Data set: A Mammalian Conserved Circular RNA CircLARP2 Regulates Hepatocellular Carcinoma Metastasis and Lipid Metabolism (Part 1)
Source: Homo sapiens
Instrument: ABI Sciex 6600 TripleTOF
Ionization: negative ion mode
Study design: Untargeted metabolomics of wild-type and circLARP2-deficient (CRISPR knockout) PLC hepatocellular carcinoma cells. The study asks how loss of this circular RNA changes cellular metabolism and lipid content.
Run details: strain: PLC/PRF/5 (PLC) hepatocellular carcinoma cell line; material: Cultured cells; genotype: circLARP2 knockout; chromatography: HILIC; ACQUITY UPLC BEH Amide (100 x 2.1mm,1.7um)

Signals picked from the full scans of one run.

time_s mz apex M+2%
45 171.1384 2.3e4 -
46 157.1225 6.1e5 1
47 337.2358 1.1e4 -
50 355.0618 2.9e4 -
50 143.1072 1.6e4 -
51 281.1017 1.9e4 -
56 116.9282 1.2e4 -
58 293.1746 1.3e5 2
58 236.1060 4.7e4 2
58 294.1761 1.8e4 -
58 221.1540 1.7e4 -
58 220.1464 1.1e4 -
60 80.9157 3.4e5 -
60 78.9180 3.3e5 -
69 454.9566 2.0e4 103
69 353.0483 1.1e6 5
71 729.0885 1.6e4 18
75 101.0603 1.4e4 -
78 281.1003 2.8e4 -
79 129.0549 8.2e5 -
83 281.0974 2.2e4 -
84 111.0193 2.5e4 -
86 281.1021 1.7e4 -
89 166.0502 1.2e4 -
91 729.0905 1.5e4 -
91 438.0253 1.4e4 9
93 355.0493 4.3e4 4
97 296.0796 1.3e4 -
97 115.0394 8.4e4 -
97 375.0304 3.1e4 -
98 296.0833 1.3e4 -
100 134.0469 2.9e4 -
100 157.1226 1.2e4 -
109 150.0556 1.9e4 -
112 168.0657 3.3e4 -
116 242.1752 2.3e4 -
126 121.0289 2.5e4 -
129 365.1171 5.4e4 -
130 287.1398 3.2e4 -
132 333.0907 1.9e4 -
133 192.0487 6.3e4 -
133 418.0678 1.7e4 -
134 289.1008 1.5e4 11
138 158.0603 2.5e4 -
142 746.5179 2.7e4 -
142 770.5710 2.3e4 -
142 844.6093 2.1e4 16
142 722.5123 1.1e4 22
142 748.5289 1.1e4 -
144 816.5772 2.2e4 -
145 818.5912 7.5e4 10
145 744.5553 7.4e4 -
145 790.5587 5.5e4 14
145 742.5398 2.7e4 -
146 716.5243 5.6e4 9
148 714.5100 9.5e3 -
149 165.0551 1.3e4 3
154 192.0489 8.5e4 3
154 418.0684 3.1e4 6
154 289.1010 1.9e4 6
154 689.1749 1.1e4 16
154 333.0912 1.7e4 -
156 577.1623 2.2e4 8
159 243.0617 2.0e5 -
160 200.0562 1.6e4 -
161 60.0171 1.9e4 -
163 279.0380 3.2e5 27
164 134.0468 4.4e4 -
164 187.0419 1.6e4 -
164 266.0878 1.6e4 -
165 266.0921 1.6e4 -
166 541.1711 1.0e5 -
167 307.1120 1.2e4 -
167 540.1762 1.8e4 -
168 542.1739 2.1e4 4
169 302.0652 1.1e6 28
169 236.0928 2.4e4 -
171 396.1332 3.1e4 -
172 202.1074 2.5e4 -
173 202.1098 2.5e4 -
173 207.0125 1.0e4 -
173 251.0955 9.8e3 -
174 498.2878 1.3e4 13
175 687.5456 5.9e4 8
175 737.5382 3.2e4 43
175 509.2881 1.2e4 -
175 685.5288 1.1e4 -
177 659.5141 1.1e4 11
179 234.0627 1.6e4 -
180 157.0356 1.3e5 1
180 162.0414 3.9e4 -
180 114.0306 2.2e4 -
181 204.0659 3.1e4 -
184 329.1891 1.1e4 -
185 556.3162 2.8e4 43
186 506.3245 4.4e4 13
187 436.2815 1.6e4 -
188 307.1114 1.2e5 4
188 480.3092 3.5e4 4
188 530.3018 2.6e4 25
188 229.1346 1.6e4 -
189 528.2874 9.8e3 -
190 524.2789 1.5e4 16
193 134.8937 2.3e4 -
193 296.0994 2.1e4 -
193 478.2934 2.0e4 -
193 386.2105 2.2e4 6
194 321.0948 1.5e4 10
195 236.0921 8.2e4 1
195 202.1079 2.9e4 1
196 139.9838 4.3e4 -
197 885.5515 2.3e5 23
197 883.5369 1.3e5 -
198 151.0257 1.6e4 -
199 857.5221 5.4e4 -
199 859.5337 3.6e4 -
201 861.5491 9.2e4 11
201 833.5190 3.3e4 -
202 398.2663 3.1e4 -
202 835.5334 1.9e4 11
204 202.1076 8.2e4 1
204 275.1026 5.6e4 2
206 227.0129 1.8e4 -
211 245.0931 2.3e5 1
211 411.1075 2.6e4 32
211 203.0816 1.0e4 -
213 489.2390 1.3e4 -
216 303.0491 1.6e4 -
217 267.0727 6.4e5 1
217 220.0640 3.0e4 -
217 448.3045 2.1e4 -
221 372.0963 1.6e4 -
221 457.1186 1.0e4 5
222 181.0501 1.2e5 1
222 370.0971 2.5e4 -
222 372.0997 2.0e4 -
222 163.0395 1.2e4 -
222 135.0457 9.6e3 -
224 188.0924 1.2e4 -
225 564.2506 2.1e4 8
227 190.0534 1.6e4 -
228 330.1498 3.6e4 -
230 252.0864 4.9e5 1
230 208.0649 1.9e4 -
230 241.1195 1.8e4 -
230 166.0186 1.5e4 -
230 178.0865 1.5e4 -
230 203.0486 1.0e4 -
231 222.0763 5.3e5 -
231 180.0658 6.1e4 -
231 185.0569 3.2e4 -
231 231.0440 2.5e4 -
231 169.0619 1.0e4 -
231 197.0564 9.9e3 -
232 249.0789 1.3e4 -
232 187.0413 1.2e6 -
232 189.0337 5.7e5 4
232 155.0457 3.7e5 -
232 221.0131 1.1e5 -
232 143.0464 5.7e4 -
232 111.0559 1.9e4 -
233 186.0448 1.5e5 -
233 160.0608 1.9e4 -
234 317.0271 9.8e3 -
234 89.0236 1.6e6 1
235 201.0374 1.7e4 -
235 162.9565 1.1e4 -
236 217.0122 2.9e5 7
236 472.9863 1.7e4 -
240 187.0008 8.3e4 7
240 382.9568 2.7e4 29
241 480.9314 1.7e4 32
241 284.9773 1.1e4 18
241 599.3216 2.8e4 -
241 382.9524 2.6e4 30
243 597.3058 1.6e4 -
243 328.9020 1.2e4 -
243 328.8987 1.6e4 -
243 426.8745 9.7e3 -
247 588.8340 9.7e3 52
247 686.8051 9.6e3 49
248 255.9715 1.4e4 -
248 849.9161 1.0e4 52
249 164.0711 2.3e5 1
249 262.0491 1.1e5 8
249 147.0456 2.6e4 -
249 555.9795 2.5e4 35
249 360.0250 1.5e4 -
249 653.9596 1.3e4 45
249 752.9408 9.8e3 -
249 784.7900 9.3e3 50
249 744.8527 6.2e4 47
249 203.0826 4.8e4 -
249 241.0371 4.7e4 9
249 339.0164 3.5e4 15
249 751.9389 1.2e4 -
250 352.9439 6.1e5 18
250 450.9201 2.8e5 24
250 254.9674 2.2e5 -
250 548.8987 1.2e5 39
